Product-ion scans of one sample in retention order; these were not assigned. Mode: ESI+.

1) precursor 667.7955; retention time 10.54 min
117.0917:17 123.0434:30 137.0592:10 157.1230:10 175.1361:16 181.0860:12 193.0855:10 197.0829:10 209.0805:10 237.1134:10 255.1255:13 313.2011:13 329.1607:13 331.2117:10 351.2255:11 380.2495:20 380.7507:12 389.2560:31 409.2712:24 409.7712:12 429.2870:13 438.2917:22 447.2967:33 467.3135:27 467.8185:13 496.3341:16 505.3401:27 563.3832:22 621.4250:21 667.7930:999

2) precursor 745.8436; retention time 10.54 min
99.0826:11 117.0934:12 123.0439:11 137.0582:8 157.1239:11 175.1343:13 181.0871:7 195.1044:8 197.0818:8 255.1245:10 329.1625:10 380.2450:7 381.2384:7 387.2031:8 389.2546:7 391.2348:7 410.2631:7 438.2914:10 439.2791:9 447.2922:9 449.2800:6 467.3116:9 468.3048:10 496.3337:8 497.3245:9 505.3403:9 525.3520:8 526.3452:6 563.3810:9 621.4212:11 679.4664:8 681.4434:7 737.5115:8 743.6091:10 745.8427:999

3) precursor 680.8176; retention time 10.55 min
117.0924:501 123.0430:503 137.0598:316 175.1346:294 181.0853:236 197.0807:350 255.1238:310 344.2220:254 373.2412:322 375.2411:350 389.2528:395 402.2657:486 409.2701:345 431.2860:419 433.2841:321 438.2922:440 438.7927:257 447.2986:564 460.3080:463 467.3133:331 489.3245:438 491.3198:307 496.3291:362 505.3392:475 518.3486:282 563.3801:359 576.3904:227 607.4032:252 621.4240:252 665.4532:293 678.4493:851 678.7004:838 678.9521:999 679.2016:505

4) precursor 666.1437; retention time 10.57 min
99.0823:213 117.0929:576 123.0438:326 157.1058:217 175.1354:439 181.0863:215 186.1261:350 197.0811:230 233.1773:234 313.2040:263 329.1623:255 331.2120:206 351.2309:222 371.2457:318 380.2512:531 389.2537:705 409.2740:663 409.7731:338 438.2942:645 438.7946:341 447.2976:999 448.3012:246 467.3117:527 467.8140:296 496.3360:463 505.3401:666 525.3550:363 525.8585:246 554.3730:253 563.3847:504 621.4255:702 622.4296:253

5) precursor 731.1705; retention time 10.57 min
115.0780:9 117.0927:8 123.0443:17 157.1245:8 175.1359:10 181.0861:7 186.1275:8 193.0849:8 195.1019:8 197.0809:9 237.1132:7 255.1246:11 295.1536:7 329.1620:9 380.2513:9 389.2589:9 417.2677:7 446.2898:10 447.2966:15 453.2969:8 463.2913:7 467.3133:7 475.3084:9 504.3318:10 505.3400:13 511.3376:8 533.3553:10 621.4272:10 679.4661:12 682.4743:10 727.6180:7 728.6241:10 729.6081:9 731.1689:999

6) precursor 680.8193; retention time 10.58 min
117.0917:502 123.0427:540 137.0595:315 175.1356:312 181.0858:341 193.0861:369 197.0827:440 209.0841:364 211.0967:296 237.1137:446 255.1250:417 329.1618:416 331.2154:314 380.2490:444 402.2627:467 409.2736:474 431.2838:577 433.2827:430 438.2924:544 447.2971:574 460.3027:363 489.3247:459 489.8273:295 505.3428:524 549.3656:378 563.3848:393 621.4250:471 665.4473:296 678.4484:739 678.7025:999 678.9498:833 679.2033:520

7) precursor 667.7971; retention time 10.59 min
117.0935:13 123.0452:6 137.0609:6 157.1046:6 175.1364:10 181.0867:6 186.1266:9 233.1784:7 313.2029:9 329.1609:7 331.2118:7 342.2259:6 351.2304:8 371.2468:7 380.2519:17 389.2569:21 409.2723:22 409.7753:10 429.2909:7 438.2948:21 438.7951:9 447.2988:25 448.3027:6 467.3145:18 467.8170:13 496.3381:15 496.8398:7 505.3409:19 506.3438:6 525.3599:15 525.8581:7 554.3754:7 563.3835:19 621.4271:20 622.4274:8 667.7966:999

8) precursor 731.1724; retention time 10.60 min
99.0830:7 117.0938:10 123.0431:10 137.0596:7 157.1258:6 175.1360:11 233.1783:6 329.1615:7 380.2506:6 388.2487:9 389.2548:10 409.2723:11 417.2707:12 438.2955:8 446.2937:14 446.7893:8 447.3000:11 460.3057:6 463.2941:7 467.3170:8 475.3141:9 475.8156:7 496.3356:9 504.3329:11 504.8349:7 505.3415:12 533.3542:8 562.8779:6 563.3822:10 621.4249:8 679.4709:10 695.4651:6 729.6317:8 731.1709:999

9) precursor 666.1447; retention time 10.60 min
117.0932:455 123.0439:382 157.1239:230 175.1362:324 186.1259:269 195.1019:201 197.0794:228 313.2052:346 329.1646:279 331.2153:320 351.2286:209 371.2448:250 380.2518:421 380.7526:219 389.2555:724 390.2603:264 409.2739:629 409.7756:312 438.2946:700 438.7954:340 447.2998:999 448.3042:219 467.3149:718 467.8180:326 496.3377:607 496.8413:374 505.3421:705 525.3574:349 554.3782:351 563.3850:573 621.4263:682 622.4308:241

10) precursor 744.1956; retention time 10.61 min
117.0930:836 123.0443:915 175.1351:677 195.1030:528 197.0815:656 209.0825:496 237.1124:537 255.1217:731 267.1247:513 329.1621:512 381.2448:545 389.2587:575 409.2733:699 410.2626:605 438.2935:750 439.2888:599 447.2999:876 467.3171:524 468.3076:670 496.3416:551 497.3249:741 505.3392:588 526.3464:744 526.8465:518 555.3663:639 563.3829:606 621.4256:554 623.4100:431 679.4692:999 681.4515:726 737.5089:862 739.4934:767 740.5010:862 740.8351:580 741.1704:504 741.6135:521

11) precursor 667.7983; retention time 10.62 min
117.0935:13 123.0448:8 175.1366:8 186.1285:7 197.0836:5 233.1796:5 313.2044:8 331.2163:7 351.2294:7 371.2466:6 380.2524:16 380.7557:8 389.2569:20 409.2723:22 409.7747:8 438.2950:23 438.7957:12 447.3004:27 448.3034:6 467.3162:19 467.8186:11 496.3380:16 496.8404:10 505.3434:20 525.3604:11 525.8607:7 554.3780:6 563.3837:13 621.4285:18 667.7980:999

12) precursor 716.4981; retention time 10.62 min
99.0829:11 117.0926:13 123.0438:18 137.0613:10 157.1236:9 175.1366:11 181.0865:14 197.0824:13 233.1791:8 255.1267:9 329.1642:8 389.2544:10 395.2563:10 409.2705:16 424.2801:11 438.2943:10 447.3022:18 453.3006:13 453.8032:9 477.3126:9 505.3414:13 511.3429:11 540.3638:11 563.3864:12 621.4244:11 651.4347:10 667.4570:9 667.7943:15 668.1281:10 679.4738:9 709.4827:8 714.9776:38 716.4963:999

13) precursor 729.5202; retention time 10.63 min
99.0829:427 117.0935:448 123.0435:333 157.1258:299 175.1356:343 197.0827:346 255.1254:344 329.1643:408 369.1916:313 380.2520:393 388.2497:422 389.2567:305 405.2548:383 409.2734:567 417.2709:565 438.2953:382 446.2931:521 447.2979:521 467.3159:333 475.3150:450 496.3382:328 504.3322:466 505.3411:502 525.3583:303 533.3580:421 562.3759:412 563.3847:500 621.4281:440 679.4705:524 695.4628:387 725.8283:412 726.2328:413 726.4891:999 726.7361:339 727.6315:550

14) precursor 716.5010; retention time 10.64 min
87.0472:8 117.0945:14 123.0445:14 175.1376:11 181.0862:8 195.1049:9 197.0828:8 209.0830:7 233.1804:7 329.1643:8 361.2274:7 380.2534:8 389.2578:13 395.2593:9 409.2742:10 424.2830:13 438.2988:9 447.3006:15 453.3024:16 453.8040:9 467.3203:11 477.3160:8 482.3213:8 496.3415:10 505.3453:10 511.3458:11 563.3862:11 621.4302:11 651.4415:7 667.4654:9 667.7973:9 668.1359:10 679.4736:9 709.4855:13 714.9795:19 716.5000:999

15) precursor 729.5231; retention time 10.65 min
117.0950:451 123.0444:625 137.0603:618 157.1256:470 175.1369:594 181.0896:587 195.1031:679 197.0835:494 209.0846:447 237.1147:464 329.1631:467 380.2545:530 388.2499:458 389.2599:514 405.2577:447 409.2744:678 417.2716:580 438.2975:739 446.2952:857 447.3026:906 467.3178:476 467.8180:465 475.3152:690 496.3400:535 504.3355:904 504.8383:468 505.3419:634 533.3611:519 563.3903:793 621.4303:602 679.4744:999 725.8307:630 725.9870:449 726.1674:558 726.4938:849 727.6327:722

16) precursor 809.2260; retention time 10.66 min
99.0830:8 115.0788:7 117.0938:8 123.0459:10 137.0623:7 157.1258:8 175.1374:7 181.0871:6 193.0870:5 197.0800:7 209.0832:7 237.1154:6 255.1254:12 271.1208:7 311.1544:6 389.2480:8 409.2745:7 418.2572:6 438.2941:6 447.2942:12 454.2908:7 496.3326:5 505.3414:10 541.3528:6 563.3812:13 570.3756:5 592.8882:6 621.4216:7 621.9138:6 650.4372:6 679.4687:8 737.5172:7 795.5639:8 809.2258:999

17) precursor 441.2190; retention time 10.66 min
121.0641:240 123.0449:999 123.0812:158 137.0612:252 139.0782:111 163.0752:120 164.0838:134 165.0561:134 177.0930:290 179.0731:229 179.1113:144 181.0871:453 183.0670:236 193.0875:398 195.1027:313 197.0838:334 207.1057:163 209.0842:405 221.1172:219 223.0981:308 235.1363:268 237.1154:584 237.1535:154 251.1328:244 253.1112:221 255.1268:427 267.1258:210 269.1390:126 279.1259:111 283.1192:136 295.1584:225 309.1393:137 311.1558:117 353.2007:128 439.2412:340 441.2223:135

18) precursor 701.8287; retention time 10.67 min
99.0829:14 115.0800:13 117.0939:18 123.0449:34 137.0611:26 157.1268:14 175.1373:18 181.0889:21 193.0897:17 195.1047:15 197.0828:21 209.0852:23 211.1006:14 255.1279:27 329.1675:25 341.1664:15 369.1959:13 373.2491:16 385.1918:17 387.2044:14 399.2075:13 409.2800:18 431.2945:14 433.2887:15 438.3006:14 447.3052:25 460.3159:14 489.3313:15 496.3397:14 505.3456:17 518.3513:14 621.4320:22 679.4844:15 698.6642:15 699.6059:27 701.8270:999

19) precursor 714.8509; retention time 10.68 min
117.0945:994 123.0454:989 137.0609:680 157.1263:518 175.1379:683 237.1154:561 366.2395:510 380.2498:517 389.2644:597 395.2612:999 409.2757:848 419.2713:772 424.2830:642 438.2978:569 447.3063:796 453.3040:772 467.3208:795 482.3259:835 505.3484:642 511.3474:683 511.8450:592 525.3630:506 535.3591:524 540.3654:643 563.3896:748 621.4363:615 667.4672:607 667.8043:729 679.4766:502 709.4858:613

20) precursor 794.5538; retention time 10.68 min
99.0834:9 117.0955:10 123.0459:10 133.0899:6 137.0603:9 157.1252:5 173.1027:6 175.1387:10 197.0832:8 211.1007:8 233.1799:5 237.1183:5 380.2566:5 389.2605:8 409.2797:5 410.2652:6 425.2704:6 446.2944:6 454.2952:7 461.3041:6 467.3222:8 483.3233:6 512.3318:7 541.3560:7 548.3674:6 570.3818:7 599.4078:7 621.4299:11 657.4422:5 679.4759:9 737.5215:7 794.5533:999

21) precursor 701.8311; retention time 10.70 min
117.0943:20 123.0457:18 137.0607:15 157.1277:9 181.0878:15 197.0844:11 209.0864:8 255.1293:11 329.1662:12 343.1804:8 373.2479:9 380.2565:10 385.1941:10 389.2635:16 402.2697:11 409.2786:12 431.2896:13 433.2918:9 438.3005:14 438.8039:10 447.3079:11 460.3130:13 467.3212:9 489.3366:11 496.3441:12 505.3509:12 518.3563:10 563.3918:10 621.4396:9 665.4599:10 679.4780:12 699.6245:13 701.8296:999

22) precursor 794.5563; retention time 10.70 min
81.0338:6 117.0957:12 123.0452:11 133.0890:6 137.0614:6 157.1257:6 175.1389:11 181.0886:8 195.1042:5 197.0851:7 233.1806:6 255.1290:8 329.1670:7 351.2339:6 389.2625:8 396.2558:9 409.2764:8 409.7848:6 425.2758:5 438.2984:8 447.2986:9 454.2970:6 483.3181:6 505.3491:8 512.3384:7 541.3589:10 548.3652:6 563.3909:9 570.3771:11 599.4055:6 621.4384:9 657.9428:6 679.4825:6 737.5222:8 794.5563:999

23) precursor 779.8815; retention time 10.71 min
99.0838:9 115.0796:6 117.0945:11 123.0457:9 157.1259:7 175.1387:8 181.0879:7 195.1049:6 209.0843:6 233.1808:6 389.2593:5 403.2032:7 403.2598:6 409.2735:6 410.2722:5 417.2726:7 432.2818:8 439.2896:6 446.2954:7 447.3046:5 460.3123:5 461.3015:8 489.3338:7 490.3260:7 505.3459:5 519.3444:6 525.3682:5 548.3652:7 548.8695:8 563.3944:7 606.4110:5 621.4339:7 665.4641:6 679.4815:6 737.5288:5 779.8804:999

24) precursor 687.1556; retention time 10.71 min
115.0802:13 117.0938:19 123.0450:28 137.0621:22 175.1404:15 181.0880:22 186.1307:11 193.0905:15 197.0851:18 209.0847:22 211.0995:16 237.1206:13 255.1267:19 313.2109:13 329.1667:39 369.2001:16 371.2500:11 380.2571:18 385.1953:14 389.2635:22 409.2744:31 438.2998:39 438.8032:12 447.3045:31 467.3197:19 496.3419:19 505.3503:24 525.3641:11 563.3929:23 621.4385:24 667.8094:12 679.4737:21 685.3636:15 685.4598:21 685.5921:27 687.1534:999

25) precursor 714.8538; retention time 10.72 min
117.0952:467 123.0463:999 137.0626:629 179.0746:551 183.0679:443 193.0900:584 195.1048:475 197.0844:462 209.0855:641 237.1158:626 253.1106:430 255.1281:631 329.1672:546 369.2010:607 380.2564:527 385.1953:460 389.2639:632 395.2657:433 409.2291:411 419.2724:739 424.2858:685 438.3001:526 447.3067:580 453.3045:651 482.3302:469 489.3347:574 505.3482:569 511.3473:577 535.3608:473 563.3884:532 651.4511:420 679.4746:501 709.4895:535

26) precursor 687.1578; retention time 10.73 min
117.0955:20 123.0464:20 137.0622:16 175.1388:19 181.0893:11 186.1301:14 195.1071:12 209.0866:11 233.1834:10 237.1183:9 255.1286:13 313.2087:9 329.1677:24 331.2227:11 369.1994:11 380.2574:18 380.7619:10 389.2646:21 409.2787:26 409.7772:9 438.3019:25 438.8026:9 447.3072:29 467.3221:24 467.8246:11 496.3445:26 505.3496:18 525.3683:15 554.3860:10 563.3954:17 564.3956:10 621.4382:16 679.4799:17 685.4561:17 685.6015:13 687.1565:999

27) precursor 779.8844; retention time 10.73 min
99.0838:9 117.0954:13 123.0466:8 137.0623:6 175.1387:8 195.1056:5 197.0850:5 211.0997:6 233.1826:6 313.2100:5 329.1656:5 374.2396:6 385.1961:6 403.2610:6 409.2806:6 431.2923:6 432.2849:9 438.2995:7 447.3093:10 461.3089:11 467.3210:8 490.3278:7 496.3454:7 505.3514:7 519.3474:5 519.8484:5 548.3771:9 563.3931:5 577.3967:8 577.8949:6 607.4246:5 679.4780:8 737.5261:5 779.8843:999

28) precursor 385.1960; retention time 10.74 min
95.0517:63 121.0671:286 123.0463:819 123.0832:85 125.0264:145 137.0617:303 138.0690:105 139.0818:70 149.0651:75 153.0584:67 163.0795:70 165.0591:95 179.0728:188 179.1106:172 181.0895:562 183.0691:356 193.0888:89 195.1061:136 197.0844:319 209.0851:129 221.1217:164 223.1000:143 235.1370:129 237.1177:209 238.1191:86 239.0956:67 251.0950:60 251.1358:122 253.1120:63 253.1474:77 255.1299:999 256.1310:61 295.1601:86 325.1797:74 383.2231:91 385.2010:224

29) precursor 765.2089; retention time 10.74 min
89.0635:6 99.0840:6 115.0795:9 117.0946:8 123.0467:11 137.0629:6 157.1285:6 175.1396:11 181.0906:6 195.1051:6 197.0868:9 255.1293:8 329.1688:6 389.2652:8 402.2703:6 409.2787:7 410.2743:8 431.2928:6 438.8018:7 439.2907:9 447.3046:6 468.3163:7 496.3449:7 497.3350:11 526.3618:6 555.3811:8 679.4859:9 716.1726:7 716.5161:6 716.8464:8 737.5229:7 762.5219:11 762.7746:20 763.0146:9 763.2727:7 765.2074:999

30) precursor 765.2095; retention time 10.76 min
115.0803:5 117.0957:10 137.0623:6 157.1272:7 175.1381:9 197.0860:7 329.1661:5 381.2524:7 389.2628:9 409.2777:9 410.2702:8 417.2772:6 438.3027:5 439.2913:9 439.7968:5 446.3006:5 467.3238:7 468.3133:10 496.3434:6 497.3360:8 504.3423:6 505.3521:6 526.3559:8 555.3814:8 563.3981:7 584.3995:5 613.4189:6 621.4347:7 679.4832:8 681.4557:5 737.5249:9 762.5193:8 762.7725:11 763.0159:7 765.2081:999

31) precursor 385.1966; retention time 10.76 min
121.0667:185 123.0469:784 125.0252:66 137.0621:319 138.0712:134 139.0462:65 139.0765:104 151.0777:104 163.0824:91 164.0848:83 165.0591:112 177.0945:146 179.0732:192 179.1089:122 181.0895:433 183.0693:600 193.0913:86 195.1061:148 197.0844:229 207.1067:71 209.0856:200 211.1033:112 223.1031:189 225.0800:134 237.1164:323 239.0983:66 251.1349:72 253.1158:115 253.1508:86 255.1286:999 256.1340:116 267.1309:69 295.1636:151 383.1774:65 383.2119:154 385.1968:291

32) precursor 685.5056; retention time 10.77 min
117.0949:407 123.0461:263 175.1391:409 195.1056:253 197.0861:296 215.1518:268 233.1839:370 313.2099:249 329.1710:366 331.2222:267 351.2370:272 380.2579:408 380.7589:292 389.2661:670 409.2816:832 409.7814:300 438.3029:883 438.8029:458 447.3066:999 467.3235:767 467.8257:280 496.3444:621 496.8509:351 505.3517:665 525.3677:471 525.8704:254 554.3906:274 563.3895:532 621.4406:637 622.4438:250 679.4856:816 680.4865:319 681.9682:488 682.2197:943 682.4702:916 682.7215:471

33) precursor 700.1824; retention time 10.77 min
117.0955:632 123.0466:999 137.0623:549 181.0904:665 197.0855:535 209.0858:505 255.1280:525 329.1677:583 373.2482:565 375.2479:554 380.2595:648 389.2655:807 397.1965:582 402.2737:576 409.2800:885 431.2902:762 433.2913:645 447.3047:755 460.3146:679 467.3252:619 489.3406:516 491.3340:666 496.3466:534 505.3484:847 525.3652:541 563.3950:573 607.4222:531 621.4387:662 665.4659:600 679.4825:804 696.7305:659 696.9841:575 697.2343:489 697.6558:780 698.6637:744

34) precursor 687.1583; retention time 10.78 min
117.0956:13 123.0466:8 137.0634:7 157.1088:6 175.1394:6 186.1304:7 197.0860:7 255.1284:6 313.2101:9 329.1690:7 351.2367:11 380.2595:16 380.7609:7 389.2644:18 409.2806:16 409.7828:9 438.3050:24 438.8060:12 447.3093:22 448.3133:7 467.3253:24 467.8263:13 496.3463:17 496.8492:8 505.3528:14 525.3683:12 525.8734:6 554.3903:9 563.3946:17 621.4365:13 622.4400:7 679.4828:21 680.4864:9 685.4633:6 685.5923:6 687.1578:999

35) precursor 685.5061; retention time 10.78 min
117.0958:523 123.0462:506 157.1083:282 186.1305:296 209.0867:260 233.1835:315 313.2093:300 351.2356:325 371.2533:386 380.2589:656 389.2669:685 409.2796:995 409.7822:376 438.3026:858 438.8055:508 447.3099:999 467.3224:722 467.8260:420 496.3470:622 496.8508:390 505.3525:769 525.3676:551 554.3885:464 563.3958:594 621.4411:749 622.4445:320 679.4832:981 680.4886:314 681.9695:357 682.2183:677 682.4708:722 682.7199:435

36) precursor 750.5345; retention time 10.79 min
87.0481:6 99.0834:6 115.0801:7 117.0950:12 123.0458:10 137.0625:11 157.1293:7 175.1389:11 197.0865:7 209.0851:6 251.1361:7 255.1288:8 329.1689:7 389.2607:8 405.2571:7 409.2833:8 417.2791:10 431.2952:7 438.3052:10 446.3008:10 447.3087:11 467.8258:6 475.3190:9 496.3495:7 504.3411:11 505.3470:10 533.3638:8 562.3900:8 563.3961:8 621.4401:7 637.4307:7 679.4819:8 701.8318:13 702.1701:9 737.5221:9 750.5336:999

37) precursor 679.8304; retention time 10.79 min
81.0347:208 117.0951:364 123.0462:210 157.1089:195 175.1388:460 181.0899:168 186.1304:165 197.0854:195 233.1825:255 255.1274:181 313.2106:384 322.2172:167 331.2214:173 351.2368:268 371.2558:250 380.2585:633 380.7605:254 389.2648:668 409.2820:956 409.7833:406 429.2966:172 438.3022:924 438.8049:453 447.3084:867 467.3256:999 467.8253:380 496.3464:535 496.8469:308 505.3526:529 525.3700:440 525.8666:210 545.3800:187 554.3867:290 563.3947:329 583.4096:237 621.4408:406

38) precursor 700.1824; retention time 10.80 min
117.0957:575 123.0465:956 137.0614:527 181.0912:755 193.0923:325 197.0869:445 209.0860:438 211.1035:387 237.1177:500 255.1311:464 267.1270:332 329.1658:532 381.2007:318 389.2642:319 402.2717:336 409.2814:437 409.7799:328 431.2928:419 438.3015:582 447.3067:480 460.3148:497 467.3234:482 489.3374:332 505.3504:342 525.3710:320 563.3987:425 621.4385:470 665.4681:379 679.4807:658 696.4764:346 696.7282:827 696.9805:999 697.2353:703 697.4800:370 697.6631:894 698.6650:374

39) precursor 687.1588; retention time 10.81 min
117.0957:12 123.0463:8 157.1086:6 175.1399:9 186.1310:7 233.1841:5 313.2098:9 329.1695:7 342.2301:5 351.2382:7 371.2542:5 380.2591:15 380.7604:5 389.2663:17 409.2812:22 409.7830:8 438.3040:21 438.8037:11 447.3098:19 467.3250:22 467.8284:9 496.3469:16 496.8485:8 505.3517:18 525.3685:13 525.8721:9 554.3883:7 563.3958:13 583.4119:7 621.4385:17 622.4428:5 679.4836:18 680.4907:8 685.4688:10 687.1587:999

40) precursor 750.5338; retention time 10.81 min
99.0850:7 115.0802:8 117.0960:10 123.0458:8 157.1287:10 175.1404:6 197.0881:6 233.1853:6 255.1305:10 380.2620:7 387.2116:6 388.2569:7 389.2655:9 409.2793:9 417.2786:7 438.3071:9 446.3002:12 447.3079:11 463.3042:6 467.3217:8 467.8277:6 475.3255:9 504.3446:10 505.3490:8 533.3641:8 562.3892:7 562.8852:6 563.3956:7 621.4387:5 679.4801:8 695.4777:6 701.5050:6 737.5287:10 750.5336:999

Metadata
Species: Mus musculus
MS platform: maXis
Preparation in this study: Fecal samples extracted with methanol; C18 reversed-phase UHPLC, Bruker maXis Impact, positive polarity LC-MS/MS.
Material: feces
Extract: methanol
Method: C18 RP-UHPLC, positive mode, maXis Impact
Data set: SEED Mouse Fecal
Keywords: mouse, fecal, SEED
